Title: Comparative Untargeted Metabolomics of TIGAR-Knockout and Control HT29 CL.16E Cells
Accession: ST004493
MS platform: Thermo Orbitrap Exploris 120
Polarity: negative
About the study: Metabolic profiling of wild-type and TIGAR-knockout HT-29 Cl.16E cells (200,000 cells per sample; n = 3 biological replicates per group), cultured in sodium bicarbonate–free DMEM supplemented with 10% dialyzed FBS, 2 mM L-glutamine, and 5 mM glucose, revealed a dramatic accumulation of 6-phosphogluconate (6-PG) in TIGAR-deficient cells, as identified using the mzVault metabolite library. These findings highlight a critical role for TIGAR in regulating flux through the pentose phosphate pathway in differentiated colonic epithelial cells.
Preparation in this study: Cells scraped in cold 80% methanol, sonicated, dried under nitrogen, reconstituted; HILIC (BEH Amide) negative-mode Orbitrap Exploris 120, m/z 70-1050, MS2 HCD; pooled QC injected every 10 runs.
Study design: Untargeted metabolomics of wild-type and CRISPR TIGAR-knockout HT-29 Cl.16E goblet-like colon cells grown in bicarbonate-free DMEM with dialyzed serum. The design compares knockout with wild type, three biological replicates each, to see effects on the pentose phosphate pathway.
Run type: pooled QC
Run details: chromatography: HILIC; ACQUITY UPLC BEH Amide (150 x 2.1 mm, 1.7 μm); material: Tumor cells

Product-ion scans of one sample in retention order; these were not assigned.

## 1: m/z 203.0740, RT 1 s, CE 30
# mz;Abund
137.940;100.00
176.071;23.41
135.945;23.22
61.988;22.71
66.010;14.77
138.941;11.09

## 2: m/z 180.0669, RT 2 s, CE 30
# mz;Abund
159.010;100.00
41.999;73.68
61.989;53.71
122.996;47.90
113.037;36.45
138.031;36.08
137.037;34.55

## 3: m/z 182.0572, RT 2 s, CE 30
# mz;Abund
112.961;100.00
159.009;9.06
139.077;3.16

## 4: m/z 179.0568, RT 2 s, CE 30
# mz;Abund
136.027;100.00
66.010;93.40
136.015;50.68
92.083;39.51
78.959;37.59
134.914;36.51
108.934;36.42
94.981;35.22

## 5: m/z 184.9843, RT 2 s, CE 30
# mz;Abund
135.945;100.00
114.958;58.06
97.066;12.50
124.077;4.13
113.061;3.91
41.999;3.68
155.035;3.32
168.066;3.28

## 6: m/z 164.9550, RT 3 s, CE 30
# mz;Abund
121.029;100.00
164.955;23.91
149.009;5.04
98.963;4.19

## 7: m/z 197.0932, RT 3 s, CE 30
# mz;Abund
178.984;100.00
126.056;55.57
154.947;15.06
179.984;11.32
197.094;8.04
159.010;5.71
179.004;3.85
70.030;3.54

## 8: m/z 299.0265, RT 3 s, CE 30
# mz;Abund
202.079;100.00
299.027;57.71
203.086;54.20
282.995;33.98
241.086;11.15
283.996;6.77
202.055;6.19
253.254;5.98
202.102;5.97
214.076;4.10
59.014;4.04
150.989;3.82
242.088;3.24

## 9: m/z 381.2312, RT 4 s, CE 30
# mz;Abund
381.232;100.00
202.079;84.23
203.086;43.02
96.961;4.07
340.203;3.16

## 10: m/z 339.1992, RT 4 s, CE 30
# mz;Abund
202.079;100.00
203.086;43.07
299.026;3.87

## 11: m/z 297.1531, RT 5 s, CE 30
# mz;Abund
297.153;100.00
202.079;97.80
203.087;48.83
241.085;13.11
105.003;3.12
63.990;2.95

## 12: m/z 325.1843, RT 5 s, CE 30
# mz;Abund
202.079;100.00
203.086;42.97
61.988;6.35
202.055;5.64

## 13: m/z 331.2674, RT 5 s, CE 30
# mz;Abund
202.079;100.00
331.268;68.90
203.086;51.95
273.086;12.88
255.075;6.22
313.258;4.77
61.988;4.12

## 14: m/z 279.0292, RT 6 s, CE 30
# mz;Abund
202.079;100.00
203.086;45.24
169.062;10.19
80.965;8.72
151.051;5.18
152.035;4.00
197.058;3.17

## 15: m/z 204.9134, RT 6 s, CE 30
# mz;Abund
202.079;100.00
203.087;49.54
204.913;25.83
56.996;18.18
176.072;10.32
139.939;5.62
61.989;5.41
137.940;3.60
72.971;3.27

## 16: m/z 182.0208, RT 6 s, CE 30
# mz;Abund
112.961;100.00
182.021;10.45
159.009;10.41

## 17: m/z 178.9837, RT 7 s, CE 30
# mz;Abund
178.984;100.00
136.027;97.51
66.010;89.45
41.999;48.80
111.032;45.51
134.914;32.06
164.120;30.93
136.015;29.93
85.890;25.73

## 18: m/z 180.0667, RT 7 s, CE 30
# mz;Abund
159.010;100.00
41.999;97.41
61.988;94.09
137.011;82.37
137.036;49.85
137.072;48.58
95.977;45.75
111.032;45.24
66.010;43.29
88.013;42.11
136.027;35.18
41.015;30.74
67.969;27.88

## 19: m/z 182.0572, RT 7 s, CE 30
# mz;Abund
112.961;100.00
159.010;10.14
138.056;5.53

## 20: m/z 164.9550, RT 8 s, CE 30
# mz;Abund
121.029;100.00
164.955;25.39
98.963;4.91
149.010;3.51

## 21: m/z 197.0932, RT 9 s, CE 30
# mz;Abund
178.984;100.00
126.056;59.03
154.947;12.98
179.985;8.47
159.010;6.93
197.093;6.49
179.004;3.67

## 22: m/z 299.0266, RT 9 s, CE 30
# mz;Abund
299.027;100.00
282.995;79.20
202.079;35.42
241.087;23.02
203.086;16.69
283.996;9.83
253.254;9.34
184.015;7.01
59.014;6.85
214.075;5.96
150.989;5.09
61.988;4.79
241.118;4.30
242.089;4.24
208.977;3.37
266.964;2.84
281.016;2.76
80.965;2.49

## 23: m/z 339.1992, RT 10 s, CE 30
# mz;Abund
202.079;100.00
203.086;45.12
61.988;28.08
299.027;25.29
119.017;13.34
184.016;11.21
183.013;10.32
202.055;6.42
79.957;5.71
74.025;5.48
198.150;5.39
300.029;5.01
155.082;4.41
59.014;4.29
86.024;4.29
137.940;3.95
220.973;3.80
141.066;3.77
113.036;3.68
201.070;3.62
111.019;3.31
168.067;3.30
157.122;3.22
171.139;3.02

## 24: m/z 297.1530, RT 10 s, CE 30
# mz;Abund
202.079;100.00
297.153;94.48
203.086;50.59
241.086;11.69
201.070;3.33

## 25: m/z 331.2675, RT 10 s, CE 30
# mz;Abund
202.079;100.00
331.268;93.99
203.086;57.03
273.085;20.14
255.076;7.60
61.988;7.17
313.257;5.03
201.071;3.44
100.986;3.03

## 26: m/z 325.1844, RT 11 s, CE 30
# mz;Abund
202.079;100.00
203.086;52.00
61.988;4.87
201.069;4.41

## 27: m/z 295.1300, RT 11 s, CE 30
# mz;Abund
202.079;100.00
203.085;48.36
197.092;17.09
126.056;13.96
202.055;5.49
237.111;4.79
112.041;4.46
135.945;3.36
140.087;3.15
138.056;3.09

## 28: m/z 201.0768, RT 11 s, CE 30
# mz;Abund
135.945;100.00
85.029;15.69
129.104;15.52
201.076;11.38
57.034;4.77
66.010;3.55

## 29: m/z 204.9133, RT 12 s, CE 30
# mz;Abund
202.079;100.00
203.086;57.03
204.913;20.83
56.996;20.20
176.072;10.60
61.988;9.12
139.938;6.81
202.055;5.61
78.986;3.93
66.010;3.70
126.056;3.60
100.959;3.14

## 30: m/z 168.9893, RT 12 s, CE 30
# mz;Abund
41.999;100.00
98.025;68.43
112.040;64.81
124.077;51.78
125.062;42.11
108.046;41.14
126.019;33.04
53.070;29.55
41.974;27.64
